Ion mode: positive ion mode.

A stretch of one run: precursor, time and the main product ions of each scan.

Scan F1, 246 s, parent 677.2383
137.0596 (32), 151.0390 (100), 152.0429 (8), 153.0541 (7), 161.0635 (8), 189.0563 (10), 265.0861 (14), 293.0809 (56), 294.0862 (16), 297.1125 (12), 319.0979 (24), 320.1022 (8), 323.1263 (13), 325.1068 (68), 326.1112 (13), 337.1436 (18), 351.1231 (22), 352.1244 (9), 363.1207 (12), 364.1333 (10), 375.1168 (6), 417.1364 (9), 437.1925 (9), 471.1425 (7), 525.1890 (7), 526.1957 (34), 527.1978 (13), 677.2350 (34)

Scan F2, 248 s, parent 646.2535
137.0598 (35), 151.0753 (8), 175.0753 (17), 177.0908 (7), 187.0753 (50), 201.0906 (54), 202.0939 (9), 277.0873 (11), 291.1019 (12), 297.1124 (100), 298.1154 (16), 299.1265 (19), 303.1026 (14), 307.0983 (14), 309.1166 (10), 317.1187 (15), 321.1125 (35), 322.1159 (7), 323.1265 (10), 333.1125 (33), 334.1161 (10), 335.1287 (43), 336.1327 (10), 345.1122 (8), 347.1280 (22), 361.1397 (8), 521.1948 (20), 644.0084 (7)

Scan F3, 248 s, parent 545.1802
125.0612 (6), 137.0580 (9), 147.0440 (3), 151.0394 (100), 152.0417 (10), 153.0526 (5), 203.1038 (4), 221.1208 (6), 239.0654 (6), 326.1101 (6), 331.0974 (3), 333.1102 (10), 334.1201 (9), 337.1116 (8), 349.1088 (4), 363.0624 (4), 363.1217 (7), 364.1335 (36), 365.1376 (17), 366.1478 (6), 385.1243 (4), 391.1094 (4), 393.1266 (4), 403.1426 (4), 499.1355 (4), 516.1735 (4), 543.1654 (11), 545.1783 (14)

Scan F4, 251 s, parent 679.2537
131.0494 (10), 137.0598 (65), 151.0393 (90), 153.0546 (21), 159.0436 (12), 163.0753 (11), 175.0750 (8), 191.0701 (17), 259.0966 (12), 293.0816 (16), 297.1123 (31), 307.0971 (11), 325.1069 (22), 339.1230 (16), 351.1242 (11), 351.1566 (41), 352.1598 (9), 362.1151 (9), 363.1219 (16), 364.1313 (100), 365.1358 (30), 375.1234 (9), 511.1761 (10), 526.1981 (25), 527.2056 (40), 528.2086 (14), 677.2391 (7), 679.2505 (14)

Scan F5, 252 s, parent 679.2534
131.0495 (9), 137.0599 (64), 151.0390 (92), 153.0544 (21), 159.0437 (8), 163.0755 (12), 175.0752 (8), 191.0702 (16), 201.0926 (8), 259.0972 (10), 293.0813 (20), 297.1126 (33), 325.1077 (19), 339.1213 (11), 351.1241 (11), 362.1150 (11), 363.1230 (17), 364.1307 (100), 365.1355 (27), 375.1237 (7), 403.1534 (9), 511.1741 (8), 525.1921 (8), 526.1985 (25), 527.2056 (37), 528.2099 (13), 677.2359 (9), 679.2514 (11)

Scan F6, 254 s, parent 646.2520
137.0593 (26), 175.0740 (8), 187.0749 (32), 188.0784 (6), 201.0913 (28), 213.0903 (4), 265.0846 (5), 277.0860 (7), 282.0872 (5), 291.0999 (8), 297.1121 (100), 298.1165 (18), 299.1254 (11), 307.0963 (11), 321.1135 (18), 322.1165 (6), 323.1310 (8), 333.1126 (21), 334.1141 (4), 335.1272 (18), 336.1316 (4), 347.1297 (10), 348.1365 (4), 489.1712 (4), 507.1829 (5), 521.1942 (13), 522.2018 (4), 644.0103 (6)

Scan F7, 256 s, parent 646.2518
137.0593 (48), 175.0758 (14), 187.0763 (47), 188.0793 (7), 201.0908 (57), 202.0939 (9), 265.0839 (7), 267.1048 (5), 291.1019 (13), 297.1116 (100), 298.1172 (16), 299.1286 (14), 307.0958 (7), 317.1165 (8), 321.1125 (20), 322.1109 (6), 323.1264 (10), 333.1149 (28), 334.1167 (9), 335.1268 (22), 347.1271 (25), 361.1437 (6), 469.1645 (6), 495.1844 (5), 507.1807 (7), 521.1938 (21), 522.1951 (6), 644.0107 (6)

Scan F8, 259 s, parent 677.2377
137.0594 (54), 151.0390 (100), 159.0438 (20), 163.0745 (20), 191.0709 (13), 239.0710 (15), 293.0793 (12), 297.1157 (20), 307.0970 (15), 313.1087 (14), 339.1227 (13), 362.1154 (87), 363.1230 (42), 364.1300 (39), 387.1240 (13), 401.1390 (54), 402.1440 (14), 493.1637 (35), 494.1707 (18), 507.1814 (24), 509.1585 (17), 522.1671 (12), 523.1731 (29), 524.1814 (89), 525.1910 (98), 526.1933 (45), 527.1998 (19), 535.1782 (14)

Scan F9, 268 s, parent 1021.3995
137.0600 (23), 151.0390 (100), 151.0770 (12), 152.0431 (8), 186.0758 (13), 203.1087 (18), 205.0874 (6), 205.1244 (12), 206.1274 (6), 217.1217 (6), 283.0995 (7), 307.0998 (7), 325.1438 (9), 337.1429 (22), 339.1292 (12), 339.1603 (11), 340.1287 (9), 343.1599 (6), 359.1265 (7), 365.1337 (8), 423.1879 (6), 497.1611 (20), 498.1588 (9), 499.1722 (8), 515.1757 (8), 681.2447 (6), 869.3506 (6), 1003.3846 (8)

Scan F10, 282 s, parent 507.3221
120.0783 (5), 137.0593 (17), 151.0387 (7), 159.0790 (4), 203.1013 (4), 219.1782 (10), 328.1879 (7), 382.2397 (9), 383.2461 (98), 384.2534 (100), 385.2545 (16), 507.3217 (18)

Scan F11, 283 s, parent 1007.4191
137.0602 (40), 151.0390 (100), 151.0756 (11), 152.0403 (6), 165.0928 (8), 168.0654 (5), 187.0735 (5), 189.0893 (6), 203.1133 (5), 205.1210 (14), 207.1338 (5), 259.0958 (13), 285.1154 (4), 309.1061 (5), 311.1645 (8), 348.1307 (4), 359.1261 (9), 366.1457 (5), 377.1436 (6), 473.2014 (6), 483.1801 (47), 484.1841 (23), 525.1949 (5), 622.0256 (8), 1007.4205 (8)

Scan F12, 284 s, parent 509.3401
126.0924 (5), 137.0602 (37), 145.0655 (7), 147.1256 (5), 151.0383 (14), 151.0762 (13), 163.0760 (13), 165.0895 (7), 171.0779 (14), 175.0718 (11), 189.0900 (6), 203.1071 (31), 315.1161 (9), 328.1949 (13), 333.1479 (6), 382.2350 (8), 383.2432 (83), 384.2528 (100), 385.2560 (26), 507.3218 (20), 509.3399 (7)

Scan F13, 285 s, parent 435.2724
127.0329 (5), 215.0888 (100), 216.0941 (14), 217.1022 (9), 406.2657 (2), 435.2711 (43)

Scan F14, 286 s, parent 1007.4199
137.0610 (42), 138.0632 (8), 144.0680 (7), 151.0386 (100), 151.0755 (15), 179.0702 (6), 205.1196 (19), 259.0954 (9), 285.1126 (8), 299.1249 (6), 323.1283 (8), 337.1440 (63), 338.1467 (36), 339.1302 (9), 339.1616 (8), 341.1713 (10), 349.1397 (14), 377.1414 (7), 473.1888 (5), 483.1817 (32), 484.1884 (10), 500.1686 (6), 501.1855 (8), 621.2455 (5), 989.4109 (6), 1007.4213 (16)

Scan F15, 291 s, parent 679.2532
137.0604 (10), 151.0376 (42), 152.0411 (7), 275.1074 (15), 293.1178 (9), 294.1263 (7), 310.1241 (16), 313.1050 (5), 325.1450 (100), 326.1510 (17), 371.1288 (8), 527.2042 (7), 677.3632 (11), 679.2610 (8)

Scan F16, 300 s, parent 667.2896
105.0720 (8), 122.0372 (6), 133.0647 (11), 137.0601 (100), 138.0615 (12), 151.0399 (13), 151.0771 (8), 159.0793 (6), 165.0912 (38), 177.0913 (12), 191.1059 (9), 203.1071 (21), 205.1204 (18), 217.1227 (10), 307.0956 (12), 308.1005 (6), 311.1310 (5), 319.1010 (5), 326.1106 (6), 327.1220 (6), 339.1259 (42), 340.1294 (11), 473.1613 (12), 541.2192 (5), 622.0266 (30), 623.0370 (8), 665.2748 (17), 667.2849 (7)

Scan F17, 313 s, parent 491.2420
95.0855 (4), 103.0534 (5), 122.0328 (3), 131.0511 (7), 133.0628 (5), 137.0600 (100), 138.0623 (12), 151.0740 (8), 155.0090 (6), 159.0805 (3), 161.0946 (4), 163.0750 (9), 165.0885 (4), 175.0745 (13), 189.0918 (21), 190.0910 (4), 191.1053 (4), 203.1453 (4), 205.1203 (7), 267.1017 (11), 299.1296 (4), 311.1252 (4)

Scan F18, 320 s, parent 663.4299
137.0592 (3), 229.1545 (10), 622.0294 (8), 663.4294 (100)

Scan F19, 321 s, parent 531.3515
156.0776 (5), 219.1771 (25), 220.1781 (5), 311.0754 (3), 529.2472 (15), 531.3501 (100)

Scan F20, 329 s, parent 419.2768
129.0508 (10), 149.0213 (3), 277.0661 (19), 393.1960 (4), 417.2251 (15), 419.2764 (100)

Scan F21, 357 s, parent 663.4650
540.0104 (3), 622.0240 (12), 663.4640 (100)

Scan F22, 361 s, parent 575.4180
85.0279 (2), 123.0824 (2), 137.1344 (3), 145.0492 (2), 145.1001 (3), 159.1156 (3), 173.1331 (3), 201.1619 (2), 215.1786 (3), 221.2256 (2), 283.2550 (2), 395.3691 (13), 396.3712 (6), 413.3775 (8), 414.3771 (8), 572.0294 (3), 575.4130 (100)

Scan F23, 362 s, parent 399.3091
74.9324 (2), 98.9623 (2), 115.9630 (15), 116.9706 (1), 117.9599 (7), 118.9648 (3), 119.9520 (2), 126.9650 (2), 131.9742 (2), 133.9689 (3), 148.9589 (2), 151.9810 (2), 159.9710 (2), 229.9198 (2), 247.9346 (2), 270.9266 (1), 311.2946 (5), 311.9549 (2), 351.9631 (1), 373.9660 (4), 375.9595 (2), 393.9710 (2), 395.9711 (2), 399.3082 (100)

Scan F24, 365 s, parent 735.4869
733.4299 (3), 735.4850 (100)

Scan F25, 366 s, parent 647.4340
301.1996 (2), 323.1973 (2), 347.1953 (16), 348.1960 (3), 644.0085 (3), 647.4350 (100)

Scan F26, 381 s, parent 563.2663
561.4009 (13), 563.2654 (100)

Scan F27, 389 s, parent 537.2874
170.1542 (6), 357.2623 (7), 437.2707 (9), 441.2128 (5), 497.2804 (12), 498.2827 (6), 508.2633 (7), 509.2947 (34), 510.2982 (22), 511.2910 (6), 522.2716 (8), 537.2868 (100)

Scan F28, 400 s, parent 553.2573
129.0661 (2), 142.9385 (3), 184.8866 (2), 298.3463 (2), 419.1819 (3), 421.1942 (2), 550.6278 (38), 551.6309 (14), 553.2552 (100)

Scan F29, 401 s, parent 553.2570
419.1856 (6), 550.6292 (100), 551.6302 (38), 553.2537 (95)

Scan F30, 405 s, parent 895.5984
283.2664 (2), 895.5944 (100)

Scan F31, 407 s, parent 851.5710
659.2854 (3), 851.5707 (100)

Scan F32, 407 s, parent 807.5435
173.0789 (1), 283.2609 (1), 552.5358 (1), 637.3085 (1), 659.2843 (3), 660.2979 (2), 727.1953 (2), 728.1993 (1), 729.2036 (1), 730.1979 (1), 731.1991 (1), 747.2078 (1), 805.0106 (1), 805.5576 (2), 807.5435 (100)

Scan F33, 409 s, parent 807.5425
581.2468 (4), 637.3058 (4), 638.3146 (3), 659.2856 (19), 660.2856 (6), 727.2034 (7), 728.2067 (2), 729.2064 (12), 731.1984 (2), 747.2159 (5), 748.2055 (4), 807.5422 (100)

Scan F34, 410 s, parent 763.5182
124.0875 (2), 355.2625 (3), 357.2792 (2), 464.2816 (4), 480.2778 (3), 721.2593 (4), 739.2703 (6), 760.4910 (4), 760.9894 (2), 763.5188 (100)

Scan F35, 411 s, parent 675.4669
121.1013 (1), 337.0211 (1), 393.0854 (1), 525.1773 (2), 581.2471 (4), 582.2460 (1), 637.3033 (3), 638.3202 (1), 673.4550 (1), 675.4650 (100)

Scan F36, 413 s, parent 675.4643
357.1563 (1), 393.0898 (1), 469.1223 (1), 525.1822 (2), 581.2491 (5), 582.2532 (1), 615.4307 (1), 637.3067 (1), 673.4351 (2), 675.4662 (100)

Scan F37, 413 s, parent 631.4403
629.4503 (1), 631.4386 (100)

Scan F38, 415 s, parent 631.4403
175.1130 (3), 295.1965 (12), 313.2052 (12), 331.2159 (11), 332.2159 (4), 401.3060 (6), 629.4350 (12), 631.4384 (100)

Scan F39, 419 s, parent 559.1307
184.8884 (4), 207.0334 (2), 223.0647 (3), 225.0437 (2), 225.0621 (2), 267.0024 (2), 268.9927 (2), 281.0517 (2), 301.0584 (2), 357.0704 (5), 358.0652 (3), 557.4214 (2), 559.1316 (100)

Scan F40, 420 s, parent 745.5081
745.5063 (100)

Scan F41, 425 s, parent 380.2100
130.9989 (30), 142.9988 (21), 145.0143 (17), 152.9930 (17), 153.0209 (30), 155.0143 (17), 156.9796 (23), 157.0150 (18), 167.0126 (21), 167.0380 (22), 170.9955 (70), 171.0308 (15), 172.9905 (25), 174.9902 (30), 181.0529 (22), 184.9849 (46), 185.0109 (100), 187.0069 (23), 189.0055 (43), 191.0014 (22), 195.0666 (33), 199.0009 (32), 199.0258 (51), 200.9958 (18), 203.0215 (26), 213.0429 (18), 335.1648 (29), 337.1799 (21)

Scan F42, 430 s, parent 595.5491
113.0779 (4), 140.0695 (9), 142.9413 (6), 151.0781 (5), 184.8853 (5), 295.2871 (4), 309.3211 (5), 310.3067 (19), 311.3138 (6), 325.2552 (7), 326.2557 (4), 327.3363 (9), 343.2692 (7), 426.2956 (5), 577.5359 (62), 578.5383 (27), 579.5384 (10), 593.3731 (5), 593.4221 (5), 595.5483 (100)

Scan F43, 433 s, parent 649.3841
613.4098 (48), 614.4117 (17), 615.3976 (4), 647.4553 (7), 649.3846 (100)

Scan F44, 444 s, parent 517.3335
184.8891 (7), 479.2600 (5), 517.3339 (100)

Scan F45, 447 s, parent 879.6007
877.5928 (3), 879.6011 (100)

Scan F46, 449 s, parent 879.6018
217.1041 (1), 311.2949 (1), 877.5933 (3), 879.6013 (100)

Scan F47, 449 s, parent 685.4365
685.3460 (2), 685.4344 (100)

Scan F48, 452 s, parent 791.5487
312.2975 (1), 791.5491 (100)

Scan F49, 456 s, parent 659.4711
136.0612 (1), 188.0781 (1), 311.2907 (1), 383.1434 (1), 439.2044 (3), 440.2057 (1), 495.2639 (10), 496.2701 (1), 551.3293 (7), 552.3288 (2), 607.3900 (4), 608.3929 (1), 659.4705 (100)

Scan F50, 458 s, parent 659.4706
329.2414 (6), 383.1424 (6), 439.2066 (20), 440.2072 (3), 495.2651 (59), 496.2680 (11), 551.3278 (47), 552.3339 (7), 607.3927 (27), 608.3943 (5), 621.4457 (3), 629.2427 (2), 656.4772 (2), 657.3546 (3), 657.4249 (3), 657.4510 (3), 659.4713 (100)

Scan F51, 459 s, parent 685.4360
329.2444 (1), 685.4354 (100)
